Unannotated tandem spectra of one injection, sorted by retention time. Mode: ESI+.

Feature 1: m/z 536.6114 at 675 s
    282.280 | 16
    282.311 | 12
    284.331 | 48
    285.333 | 9
    300.324 | 112
    301.329 | 16
    338.375 | 12
    534.598 | 15
    536.610 | 999

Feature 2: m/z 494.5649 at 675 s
    140.153 | 382
    178.083 | 439
    187.145 | 420
    212.237 | 363
    221.157 | 350
    226.258 | 337
    240.267 | 986
    242.283 | 458
    265.055 | 363
    268.297 | 878
    269.306 | 477
    284.328 | 445
    296.258 | 433
    318.762 | 382
    359.165 | 452
    478.520 | 369
    492.449 | 356
    492.518 | 999

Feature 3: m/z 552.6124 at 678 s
    95.088 | 37
    267.275 | 139
    269.273 | 32
    272.293 | 42
    282.322 | 49
    296.331 | 437
    297.336 | 93
    298.312 | 47
    338.383 | 61
    340.400 | 34
    352.395 | 41
    356.395 | 271
    357.392 | 49
    358.392 | 35
    534.582 | 35
    535.595 | 43
    550.599 | 999
    552.608 | 946

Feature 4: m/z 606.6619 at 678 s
    109.110 | 45
    267.267 | 33
    270.311 | 43
    282.330 | 34
    284.320 | 48
    296.337 | 199
    310.303 | 35
    323.332 | 60
    326.392 | 88
    328.355 | 35
    340.380 | 36
    352.396 | 50
    356.386 | 60
    545.532 | 38
    590.675 | 48
    604.376 | 36
    604.688 | 53
    606.657 | 999

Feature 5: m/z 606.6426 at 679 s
    135.118 | 475
    207.097 | 404
    267.240 | 397
    267.270 | 978
    282.321 | 546
    283.286 | 503
    296.335 | 999
    298.319 | 624
    300.331 | 546
    323.335 | 850
    326.381 | 461
    327.336 | 397
    328.357 | 461
    352.406 | 773
    353.374 | 411
    407.212 | 624
    571.392 | 425
    590.663 | 475

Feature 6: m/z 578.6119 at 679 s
    97.109 | 306
    123.041 | 285
    163.143 | 317
    164.993 | 494
    245.268 | 312
    267.266 | 376
    283.321 | 322
    296.300 | 312
    300.325 | 999
    301.319 | 365
    310.348 | 322
    324.360 | 682
    326.378 | 376
    419.280 | 328
    423.416 | 381
    481.531 | 355
    519.314 | 392
    576.656 | 322

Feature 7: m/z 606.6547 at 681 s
    115.959 | 43
    267.266 | 68
    296.339 | 82
    299.355 | 45
    300.119 | 42
    323.321 | 45
    326.378 | 63
    328.351 | 42
    352.384 | 82
    353.396 | 49
    354.378 | 48
    356.383 | 42
    370.403 | 47
    476.319 | 41
    590.649 | 98
    603.401 | 61
    604.615 | 44
    606.654 | 999

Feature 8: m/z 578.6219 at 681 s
    213.190 | 45
    217.232 | 54
    267.243 | 54
    282.307 | 102
    295.301 | 91
    296.330 | 54
    298.302 | 88
    300.321 | 122
    328.358 | 44
    332.194 | 48
    356.371 | 49
    560.604 | 57
    575.428 | 53
    576.592 | 42
    578.620 | 999

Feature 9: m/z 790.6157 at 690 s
    120.990 | 47
    130.140 | 75
    146.021 | 47
    167.985 | 42
    184.076 | 201
    185.079 | 54
    193.078 | 39
    195.138 | 39
    343.348 | 44
    420.273 | 176
    421.271 | 39
    709.507 | 41
    722.478 | 42
    722.567 | 67
    722.627 | 999
    723.632 | 422
    724.634 | 133
    725.578 | 46

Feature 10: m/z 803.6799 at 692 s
    194.993 | 53
    239.099 | 58
    316.120 | 65
    454.309 | 57
    489.427 | 77
    602.524 | 62
    714.478 | 62
    734.658 | 200
    735.647 | 60
    735.687 | 136
    801.652 | 58
    803.672 | 999

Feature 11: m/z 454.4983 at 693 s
    142.166 | 23
    174.150 | 23
    200.234 | 54
    201.237 | 23
    209.079 | 25
    254.285 | 52
    256.298 | 27
    268.304 | 22
    280.296 | 29
    282.316 | 130
    283.316 | 47
    284.332 | 215
    285.332 | 90
    299.314 | 41
    300.327 | 169
    338.388 | 43
    340.403 | 40
    452.518 | 999

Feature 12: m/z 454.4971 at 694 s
    170.196 | 22
    201.231 | 23
    254.286 | 21
    269.301 | 40
    273.795 | 24
    282.312 | 62
    284.334 | 158
    300.327 | 187
    301.322 | 62
    328.365 | 32
    356.374 | 29
    452.518 | 999

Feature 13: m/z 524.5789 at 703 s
    240.267 | 51
    254.290 | 70
    268.298 | 525
    269.299 | 233
    270.312 | 58
    272.296 | 88
    282.314 | 81
    284.327 | 40
    296.330 | 617
    297.335 | 136
    300.326 | 70
    309.161 | 39
    312.263 | 43
    338.382 | 44
    506.557 | 127
    522.480 | 44
    522.596 | 999
    524.575 | 871

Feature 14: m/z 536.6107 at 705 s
    282.283 | 20
    282.314 | 11
    284.295 | 24
    284.330 | 44
    285.294 | 7
    285.331 | 9
    300.327 | 109
    301.327 | 16
    534.591 | 22
    536.611 | 999

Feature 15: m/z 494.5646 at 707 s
    185.022 | 35
    185.211 | 34
    226.884 | 55
    240.271 | 58
    255.292 | 37
    263.036 | 38
    268.265 | 34
    268.299 | 52
    296.326 | 54
    297.331 | 37
    342.328 | 34
    382.396 | 35
    416.262 | 35
    417.300 | 35
    491.282 | 46
    491.421 | 38
    492.538 | 57
    494.561 | 999

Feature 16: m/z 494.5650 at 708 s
    140.046 | 43
    179.111 | 41
    211.207 | 41
    240.270 | 57
    242.286 | 65
    244.261 | 57
    268.300 | 184
    270.306 | 36
    296.335 | 47
    324.324 | 42
    343.342 | 40
    354.800 | 37
    370.360 | 67
    381.795 | 43
    447.211 | 41
    478.536 | 36
    492.546 | 62
    494.564 | 999

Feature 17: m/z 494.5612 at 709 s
    139.079 | 32
    159.116 | 32
    192.083 | 28
    240.264 | 35
    241.271 | 32
    243.281 | 37
    268.299 | 58
    296.343 | 38
    297.344 | 35
    300.030 | 29
    301.335 | 28
    335.780 | 32
    341.237 | 29
    352.390 | 27
    370.345 | 44
    477.509 | 30
    492.553 | 81
    494.563 | 999

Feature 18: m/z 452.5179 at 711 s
    200.238 | 26
    254.281 | 30
    272.288 | 19
    282.314 | 31
    284.331 | 51
    285.326 | 21
    300.330 | 117
    301.330 | 35
    328.356 | 132
    340.392 | 26
    341.207 | 17
    356.390 | 24
    366.411 | 22
    367.388 | 18
    384.417 | 15
    452.517 | 999

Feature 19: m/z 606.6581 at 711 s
    109.104 | 46
    119.093 | 46
    267.272 | 44
    271.322 | 32
    282.313 | 35
    284.342 | 31
    298.343 | 47
    310.320 | 32
    324.347 | 38
    341.402 | 42
    356.381 | 37
    357.381 | 37
    361.369 | 36
    435.233 | 32
    559.482 | 34
    604.412 | 51
    604.677 | 77
    606.652 | 999

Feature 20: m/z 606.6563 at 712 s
    109.108 | 60
    226.215 | 32
    267.267 | 74
    284.332 | 36
    296.325 | 42
    323.328 | 90
    324.332 | 34
    328.353 | 46
    333.172 | 37
    352.397 | 83
    439.497 | 32
    604.421 | 56
    604.649 | 110
    606.651 | 999

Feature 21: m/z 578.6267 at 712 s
    121.039 | 66
    239.134 | 56
    284.314 | 67
    300.328 | 125
    324.371 | 48
    324.394 | 61
    338.334 | 46
    341.396 | 48
    342.359 | 68
    405.217 | 56
    426.460 | 46
    438.477 | 52
    537.276 | 51
    576.411 | 62
    576.616 | 86
    576.648 | 154
    578.621 | 999

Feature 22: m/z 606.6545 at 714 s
    95.096 | 35
    180.079 | 37
    189.163 | 40
    267.276 | 50
    282.315 | 62
    296.323 | 90
    298.312 | 46
    299.313 | 34
    323.325 | 91
    328.355 | 114
    340.389 | 35
    352.393 | 80
    377.114 | 43
    459.248 | 35
    590.655 | 38
    603.352 | 40
    604.648 | 45
    606.651 | 999

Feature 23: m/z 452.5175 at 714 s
    200.237 | 50
    228.272 | 19
    255.013 | 18
    272.291 | 18
    284.309 | 29
    284.330 | 56
    300.326 | 117
    301.335 | 31
    310.355 | 24
    328.358 | 87
    329.360 | 62
    338.376 | 26
    356.385 | 18
    380.406 | 17
    384.427 | 16
    450.285 | 15
    450.455 | 15
    452.516 | 999

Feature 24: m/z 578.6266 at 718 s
    118.091 | 55
    143.136 | 49
    151.110 | 47
    159.010 | 48
    263.130 | 49
    270.313 | 67
    272.295 | 66
    282.278 | 49
    284.329 | 70
    296.305 | 77
    300.323 | 167
    326.378 | 77
    354.377 | 53
    423.472 | 51
    562.629 | 98
    575.635 | 65
    576.649 | 86
    578.629 | 999

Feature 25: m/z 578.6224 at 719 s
    116.998 | 67
    195.100 | 47
    239.237 | 86
    268.299 | 116
    270.320 | 107
    282.295 | 69
    282.314 | 65
    284.332 | 130
    290.084 | 51
    296.330 | 145
    300.323 | 66
    313.207 | 47
    340.408 | 46
    352.394 | 47
    563.626 | 52
    575.419 | 69
    576.645 | 160
    578.625 | 999

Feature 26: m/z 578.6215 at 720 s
    102.138 | 62
    191.073 | 50
    240.281 | 56
    241.216 | 61
    267.262 | 85
    268.267 | 84
    268.302 | 58
    271.323 | 54
    277.243 | 57
    284.331 | 59
    296.332 | 127
    300.327 | 135
    323.325 | 47
    324.325 | 56
    327.345 | 55
    328.318 | 52
    576.633 | 86
    578.621 | 999

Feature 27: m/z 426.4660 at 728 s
    114.132 | 55
    172.208 | 53
    184.208 | 52
    254.286 | 72
    272.296 | 999
    273.299 | 280
    300.326 | 347
    301.327 | 74
    324.354 | 96
    328.355 | 56
    338.377 | 853
    339.379 | 361
    340.390 | 120
    341.395 | 44
    356.387 | 701
    357.384 | 142
    424.488 | 450
    426.465 | 97

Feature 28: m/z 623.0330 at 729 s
    245.938 | 56
    269.938 | 57
    291.941 | 84
    331.954 | 85
    351.958 | 89
    373.962 | 49
    393.971 | 220
    413.977 | 130
    415.969 | 95
    455.986 | 243
    457.979 | 80
    475.995 | 233
    477.989 | 300
    540.005 | 852
    541.011 | 92
    558.014 | 262
    620.712 | 132
    623.032 | 999

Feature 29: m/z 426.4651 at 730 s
    123.124 | 63
    142.162 | 51
    213.111 | 55
    254.288 | 107
    268.302 | 65
    272.295 | 999
    273.303 | 135
    300.326 | 381
    301.336 | 62
    315.004 | 56
    325.377 | 62
    338.380 | 759
    339.384 | 271
    340.394 | 152
    356.387 | 720
    357.406 | 137
    424.489 | 578
    426.464 | 211

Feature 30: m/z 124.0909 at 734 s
    96.084 | 23
    106.068 | 20
    107.045 | 17
    107.066 | 119
    108.061 | 25
    108.076 | 32
    110.089 | 23
    121.975 | 21
    122.099 | 39
    124.092 | 999

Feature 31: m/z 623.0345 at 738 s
    226.952 | 59
    287.944 | 58
    289.941 | 91
    290.929 | 87
    331.955 | 147
    351.959 | 103
    353.955 | 46
    393.970 | 248
    413.976 | 154
    415.967 | 155
    455.985 | 229
    457.979 | 66
    475.992 | 270
    477.989 | 351
    540.003 | 999
    541.009 | 112
    558.012 | 270
    623.029 | 886

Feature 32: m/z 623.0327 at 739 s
    289.939 | 92
    290.927 | 48
    329.956 | 76
    331.952 | 81
    351.960 | 93
    373.961 | 45
    393.969 | 192
    413.978 | 105
    415.969 | 153
    455.984 | 178
    457.984 | 87
    475.997 | 213
    477.989 | 387
    478.980 | 45
    540.004 | 948
    541.004 | 123
    558.015 | 317
    623.033 | 999

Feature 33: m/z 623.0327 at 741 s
    245.938 | 55
    289.941 | 105
    331.953 | 114
    351.958 | 99
    352.940 | 52
    353.954 | 57
    393.972 | 232
    395.956 | 49
    413.978 | 156
    415.974 | 163
    455.986 | 219
    457.983 | 71
    475.992 | 259
    477.988 | 463
    540.006 | 999
    541.007 | 127
    558.017 | 381
    623.033 | 915

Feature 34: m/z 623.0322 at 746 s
    289.944 | 57
    290.926 | 53
    331.954 | 119
    333.948 | 45
    351.960 | 75
    393.970 | 263
    413.978 | 118
    415.971 | 129
    455.987 | 191
    457.988 | 64
    475.993 | 210
    477.989 | 355
    478.989 | 52
    540.006 | 999
    541.010 | 125
    558.017 | 331
    559.020 | 50
    623.033 | 880

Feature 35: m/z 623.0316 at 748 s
    289.943 | 56
    290.928 | 43
    331.953 | 117
    351.961 | 63
    353.955 | 50
    373.962 | 51
    393.970 | 214
    413.976 | 120
    415.971 | 122
    455.987 | 161
    457.983 | 72
    475.992 | 212
    477.988 | 380
    478.987 | 43
    540.005 | 894
    541.008 | 112
    558.016 | 316
    623.031 | 999

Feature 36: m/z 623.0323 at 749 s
    287.949 | 45
    289.945 | 56
    331.954 | 106
    351.961 | 85
    373.963 | 51
    393.970 | 209
    395.967 | 53
    413.977 | 139
    415.975 | 123
    455.989 | 191
    457.984 | 60
    475.994 | 204
    477.990 | 414
    478.985 | 41
    540.008 | 972
    541.007 | 103
    558.018 | 342
    623.033 | 999

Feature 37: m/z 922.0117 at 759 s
    233.082 | 55
    555.848 | 77
    622.028 | 350
    623.016 | 79
    644.030 | 73
    651.295 | 68
    677.970 | 81
    705.979 | 66
    716.312 | 71
    721.931 | 76
    721.975 | 69
    745.132 | 69
    747.541 | 54
    769.626 | 65
    791.040 | 55
    818.844 | 61
    911.108 | 75
    922.023 | 999

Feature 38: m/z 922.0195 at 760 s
    178.971 | 56
    191.021 | 51
    210.921 | 48
    215.889 | 56
    278.897 | 50
    301.133 | 67
    420.258 | 61
    553.296 | 50
    602.008 | 99
    622.031 | 253
    622.089 | 69
    705.955 | 75
    705.995 | 124
    736.826 | 57
    757.563 | 59
    774.004 | 54
    789.977 | 50
    922.018 | 999

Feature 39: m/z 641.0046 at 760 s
    224.932 | 121
    250.938 | 115
    260.884 | 125
    269.950 | 119
    499.201 | 169
    508.690 | 127
    533.848 | 117
    536.850 | 140
    550.806 | 117
    573.835 | 119
    574.288 | 134
    577.414 | 148
    596.683 | 130
    601.974 | 186
    602.023 | 999
    603.042 | 146
    622.025 | 518
    641.012 | 134

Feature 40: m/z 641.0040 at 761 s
    191.965 | 81
    214.921 | 80
    266.916 | 76
    301.137 | 77
    346.951 | 66
    414.795 | 94
    478.759 | 72
    504.193 | 102
    507.905 | 75
    534.192 | 77
    538.019 | 89
    552.405 | 73
    566.694 | 89
    582.013 | 98
    602.024 | 999
    603.020 | 220
    622.022 | 106
    640.998 | 96

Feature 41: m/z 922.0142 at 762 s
    178.971 | 46
    250.905 | 50
    250.941 | 74
    253.896 | 50
    321.944 | 42
    399.430 | 40
    519.910 | 49
    622.026 | 351
    623.027 | 75
    651.550 | 48
    705.970 | 55
    716.668 | 41
    733.734 | 39
    769.685 | 58
    772.458 | 60
    790.040 | 40
    805.641 | 40
    922.011 | 999

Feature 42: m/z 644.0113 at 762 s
    236.874 | 65
    339.216 | 70
    352.021 | 68
    363.774 | 66
    435.986 | 62
    500.001 | 57
    536.786 | 56
    552.014 | 74
    557.352 | 60
    562.000 | 72
    582.023 | 98
    590.634 | 63
    602.019 | 426
    603.015 | 67
    617.960 | 73
    622.035 | 107
    639.981 | 73
    644.010 | 999

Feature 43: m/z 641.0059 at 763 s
    250.933 | 228
    377.012 | 115
    394.734 | 112
    416.734 | 115
    466.942 | 91
    474.421 | 113
    475.781 | 141
    504.043 | 120
    540.008 | 240
    546.914 | 108
    562.009 | 126
    581.971 | 112
    602.025 | 999
    603.028 | 185
    604.813 | 91
    622.037 | 219
    623.025 | 108
    641.011 | 434

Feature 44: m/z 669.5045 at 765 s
    214.918 | 64
    250.936 | 87
    373.968 | 67
    396.851 | 51
    457.989 | 119
    473.761 | 52
    477.893 | 51
    478.000 | 158
    511.683 | 55
    540.015 | 155
    558.001 | 57
    582.014 | 52
    602.021 | 226
    622.031 | 999
    623.032 | 75
    624.034 | 65
    638.989 | 62
    641.021 | 68

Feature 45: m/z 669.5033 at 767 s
    133.975 | 50
    173.997 | 53
    214.919 | 67
    266.923 | 49
    437.742 | 47
    444.755 | 51
    446.650 | 51
    493.725 | 45
    520.005 | 54
    540.017 | 145
    561.711 | 45
    566.123 | 50
    599.161 | 47
    602.025 | 160
    622.031 | 999
    623.033 | 206
    641.019 | 49
    649.490 | 47

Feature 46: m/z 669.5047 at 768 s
    208.943 | 55
    422.897 | 46
    455.977 | 52
    466.219 | 50
    468.260 | 55
    520.000 | 86
    522.857 | 46
    534.671 | 47
    539.999 | 170
    582.018 | 116
    602.019 | 242
    603.017 | 120
    621.948 | 57
    622.024 | 999
    623.029 | 267
    624.014 | 93
    640.989 | 89
    648.991 | 91

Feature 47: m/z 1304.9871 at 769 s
    622.019 | 343
    623.047 | 74
    683.944 | 342
    701.961 | 999
    702.975 | 107
    703.946 | 251
    704.956 | 61
    705.998 | 93
    711.948 | 62
    739.971 | 76
    863.688 | 74
    891.863 | 58
    915.549 | 69
    972.703 | 65
    1122.665 | 71
    1192.754 | 67
    1201.018 | 78
    1304.988 | 213

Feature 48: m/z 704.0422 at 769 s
    250.940 | 105
    266.913 | 53
    337.190 | 53
    373.965 | 71
    483.319 | 75
    562.027 | 52
    582.034 | 80
    598.894 | 52
    602.016 | 335
    621.854 | 54
    622.043 | 161
    631.979 | 51
    643.964 | 139
    644.014 | 999
    645.016 | 233
    658.983 | 51
    659.987 | 105
    695.925 | 62

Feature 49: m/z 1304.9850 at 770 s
    123.084 | 89
    622.029 | 184
    624.032 | 91
    644.014 | 73
    684.958 | 60
    685.959 | 75
    701.965 | 999
    702.960 | 115
    703.961 | 295
    705.998 | 91
    711.971 | 73
    713.982 | 95
    882.143 | 64
    905.046 | 80
    1141.893 | 62
    1184.982 | 67
    1188.771 | 80
    1304.982 | 152

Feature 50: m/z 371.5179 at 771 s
    243.941 | 619
    245.933 | 459
    247.932 | 999
    254.932 | 484
    265.949 | 878
    271.935 | 830
    272.937 | 445
    280.973 | 489
    287.950 | 394
    290.928 | 407
    311.951 | 532
    313.950 | 554
    331.953 | 480
    332.948 | 476
    333.948 | 445
    354.949 | 411

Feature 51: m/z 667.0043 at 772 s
    413.964 | 37
    496.264 | 38
    540.000 | 88
    546.645 | 37
    562.009 | 48
    579.824 | 36
    582.013 | 33
    585.357 | 40
    599.829 | 55
    602.013 | 197
    602.415 | 52
    603.028 | 33
    622.029 | 999
    623.032 | 165
    626.606 | 33
    640.992 | 42
    648.979 | 44
    657.981 | 37

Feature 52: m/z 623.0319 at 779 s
    269.935 | 44
    289.943 | 59
    331.953 | 124
    351.957 | 74
    373.961 | 44
    393.969 | 226
    413.974 | 159
    415.970 | 138
    455.985 | 190
    457.978 | 58
    475.992 | 231
    477.985 | 397
    478.985 | 46
    540.002 | 999
    541.007 | 124
    558.014 | 359
    559.018 | 44
    623.031 | 890

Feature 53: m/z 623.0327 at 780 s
    269.939 | 55
    289.947 | 83
    291.944 | 57
    331.957 | 138
    351.961 | 90
    353.958 | 55
    393.972 | 231
    413.979 | 158
    415.975 | 135
    455.989 | 203
    457.988 | 59
    475.993 | 242
    477.990 | 416
    478.988 | 55
    540.005 | 999
    541.008 | 132
    558.019 | 364
    623.028 | 964

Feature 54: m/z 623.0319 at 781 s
    269.938 | 46
    289.945 | 59
    290.926 | 46
    331.955 | 115
    351.961 | 87
    353.957 | 47
    393.970 | 231
    413.977 | 162
    415.972 | 137
    455.989 | 206
    457.986 | 65
    475.994 | 242
    477.991 | 400
    478.988 | 54
    540.008 | 999
    541.010 | 114
    558.019 | 323
    623.034 | 979

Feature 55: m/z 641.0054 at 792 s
    270.929 | 63
    344.803 | 81
    507.189 | 51
    518.003 | 133
    540.191 | 57
    541.006 | 78
    582.030 | 106
    583.022 | 109
    584.889 | 51
    602.020 | 999
    603.017 | 174
    622.028 | 82
    631.035 | 70
    637.967 | 92

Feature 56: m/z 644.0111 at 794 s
    248.982 | 55
    330.937 | 49
    334.935 | 53
    393.963 | 57
    460.986 | 80
    497.995 | 65
    520.012 | 72
    521.989 | 59
    540.018 | 127
    558.022 | 65
    562.019 | 67
    582.012 | 59
    602.027 | 636
    602.994 | 62
    603.038 | 69
    639.985 | 50
    640.972 | 68
    644.013 | 999

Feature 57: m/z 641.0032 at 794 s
    229.833 | 54
    300.982 | 80
    397.176 | 53
    417.053 | 49
    455.981 | 54
    469.866 | 52
    540.013 | 82
    582.020 | 102
    602.020 | 999
    602.069 | 168
    603.017 | 153
    622.057 | 61
    641.006 | 91

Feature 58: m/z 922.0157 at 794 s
    109.074 | 471
    301.136 | 310
    305.178 | 390
    319.080 | 373
    527.174 | 344
    536.037 | 339
    589.537 | 316
    622.031 | 999
    641.447 | 316
    789.995 | 362

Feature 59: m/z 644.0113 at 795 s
    125.993 | 57
    227.056 | 59
    299.988 | 65
    368.966 | 65
    381.839 | 66
    393.977 | 97
    424.479 | 55
    455.989 | 73
    518.002 | 76
    562.008 | 99
    582.008 | 62
    602.021 | 552
    603.032 | 85
    604.014 | 87
    621.939 | 63
    639.981 | 92
    641.034 | 69
    644.007 | 999

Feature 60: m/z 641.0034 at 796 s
    125.992 | 57
    362.024 | 51
    518.019 | 57
    519.015 | 54
    540.977 | 73
    562.012 | 82
    582.008 | 61
    585.182 | 62
    602.023 | 999
    603.019 | 247
    617.965 | 51
    622.020 | 100
    637.976 | 60
    640.996 | 229

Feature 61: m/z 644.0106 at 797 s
    95.098 | 59
    168.005 | 53
    288.986 | 78
    290.941 | 60
    310.990 | 58
    329.953 | 59
    371.963 | 100
    478.001 | 64
    517.998 | 65
    539.989 | 77
    582.019 | 134
    602.027 | 666
    603.014 | 171
    639.962 | 129
    641.002 | 127
    641.505 | 60
    644.008 | 999

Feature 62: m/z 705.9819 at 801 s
    132.971 | 54
    493.438 | 60
    494.960 | 52
    519.140 | 53
    551.273 | 59
    582.015 | 153
    583.020 | 59
    602.018 | 501
    622.041 | 146
    632.425 | 59
    644.016 | 999
    644.937 | 65
    645.007 | 222
    645.965 | 53
    646.030 | 62
    657.982 | 67
    685.979 | 138
    705.983 | 563

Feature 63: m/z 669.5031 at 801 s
    382.925 | 47
    540.005 | 113
    568.936 | 46
    581.336 | 71
    582.024 | 63
    602.022 | 177
    608.960 | 67
    622.031 | 999
    623.019 | 234
    640.957 | 59
    655.953 | 48

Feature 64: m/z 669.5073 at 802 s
    297.032 | 51
    301.118 | 52
    498.119 | 52
    520.994 | 54
    524.833 | 52
    533.150 | 61
    540.001 | 144
    590.062 | 55
    598.002 | 56
    602.018 | 236
    622.023 | 999
    623.026 | 281
    648.518 | 68

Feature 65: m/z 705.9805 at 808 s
    263.125 | 56
    370.796 | 73
    453.943 | 51
    540.015 | 83
    602.018 | 229
    603.032 | 57
    643.955 | 120
    644.011 | 999
    645.005 | 189
    665.970 | 58
    679.973 | 51
    685.970 | 112
    687.003 | 55
    705.985 | 477

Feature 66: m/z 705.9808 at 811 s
    455.972 | 78
    459.020 | 59
    484.138 | 58
    531.982 | 50
    537.385 | 51
    559.702 | 53
    582.017 | 112
    583.013 | 52
    602.020 | 365
    623.014 | 81
    641.531 | 49
    643.875 | 47
    644.019 | 999
    645.007 | 97
    685.968 | 90
    705.983 | 474

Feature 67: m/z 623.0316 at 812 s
    287.947 | 47
    289.944 | 72
    331.954 | 118
    351.959 | 83
    353.955 | 49
    373.964 | 48
    393.970 | 207
    395.964 | 50
    413.976 | 144
    415.970 | 143
    455.985 | 193
    457.982 | 68
    475.992 | 238
    477.986 | 387
    540.003 | 999
    541.005 | 95
    558.014 | 317
    623.029 | 906

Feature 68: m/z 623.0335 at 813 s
    287.944 | 51
    289.941 | 64
    331.952 | 120
    351.955 | 106
    353.951 | 53
    393.966 | 230
    395.965 | 47
    413.971 | 163
    415.970 | 164
    455.984 | 201
    457.979 | 56
    475.990 | 235
    477.985 | 407
    478.984 | 48
    540.002 | 999
    541.001 | 127
    558.013 | 343
    623.030 | 977

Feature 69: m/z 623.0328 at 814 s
    289.944 | 83
    290.927 | 54
    329.955 | 53
    331.953 | 132
    351.957 | 87
    393.969 | 246
    395.961 | 48
    413.977 | 141
    415.971 | 135
    455.986 | 189
    457.985 | 67
    475.991 | 215
    477.985 | 386
    478.982 | 54
    540.002 | 999
    541.004 | 105
    558.015 | 346
    623.028 | 971

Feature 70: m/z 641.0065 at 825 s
    288.984 | 54
    346.807 | 55
    540.004 | 98
    562.003 | 57
    562.049 | 51
    582.032 | 60
    583.027 | 57
    602.026 | 999
    603.024 | 184
    632.999 | 55
    637.998 | 56
    641.003 | 95

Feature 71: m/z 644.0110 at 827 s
    204.981 | 46
    254.140 | 41
    266.914 | 41
    290.918 | 48
    341.195 | 53
    381.080 | 54
    455.981 | 70
    463.230 | 41
    473.989 | 41
    517.998 | 80
    538.005 | 54
    562.017 | 78
    582.015 | 63
    583.048 | 46
    602.024 | 395
    603.029 | 89
    639.991 | 58
    644.009 | 999

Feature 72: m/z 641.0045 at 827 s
    177.021 | 47
    248.979 | 58
    393.966 | 55
    416.957 | 46
    437.964 | 59
    455.989 | 59
    518.004 | 70
    519.012 | 50
    582.011 | 140
    602.029 | 999
    603.035 | 282
    641.005 | 206

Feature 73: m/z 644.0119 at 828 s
    251.127 | 56
    271.947 | 58
    276.947 | 53
    311.941 | 67
    331.952 | 74
    353.959 | 62
    392.864 | 54
    443.126 | 83
    486.765 | 57
    540.021 | 102
    542.006 | 64
    582.021 | 144
    584.973 | 54
    602.021 | 760
    603.020 | 78
    619.982 | 71
    641.987 | 103
    644.006 | 999

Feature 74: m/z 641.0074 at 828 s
    243.093 | 45
    357.892 | 48
    395.973 | 42
    456.000 | 41
    518.001 | 61
    539.998 | 57
    582.021 | 103
    589.698 | 57
    597.944 | 46
    602.025 | 999
    603.030 | 153
    622.040 | 93
    630.997 | 44
    641.007 | 132

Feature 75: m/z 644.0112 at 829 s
    227.918 | 60
    246.913 | 75
    349.019 | 78
    353.009 | 55
    384.849 | 51
    415.975 | 45
    454.015 | 50
    571.768 | 49
    582.014 | 89
    601.968 | 81
    602.028 | 560
    603.034 | 153
    604.013 | 44
    617.966 | 55
    637.974 | 73
    639.963 | 69
    640.020 | 48
    644.015 | 999

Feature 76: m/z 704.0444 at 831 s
    378.090 | 56
    402.901 | 56
    535.939 | 57
    582.003 | 93
    582.041 | 109
    602.025 | 317
    602.085 | 63
    603.038 | 56
    622.029 | 110
    644.007 | 999
    657.982 | 96
    685.967 | 63
    698.999 | 67

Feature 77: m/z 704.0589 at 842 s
    145.109 | 58
    328.995 | 60
    368.221 | 56
    414.849 | 47
    451.099 | 58
    548.862 | 48
    582.020 | 148
    601.961 | 62
    602.033 | 348
    603.054 | 84
    622.032 | 57
    644.022 | 999
    645.027 | 116
    685.993 | 149

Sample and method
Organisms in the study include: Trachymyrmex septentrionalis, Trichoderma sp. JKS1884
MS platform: maXis
Extract: dichloromethane:methanol 2:1
Material: fungus garden
Time: day 4
Treatment: PBS control
Project: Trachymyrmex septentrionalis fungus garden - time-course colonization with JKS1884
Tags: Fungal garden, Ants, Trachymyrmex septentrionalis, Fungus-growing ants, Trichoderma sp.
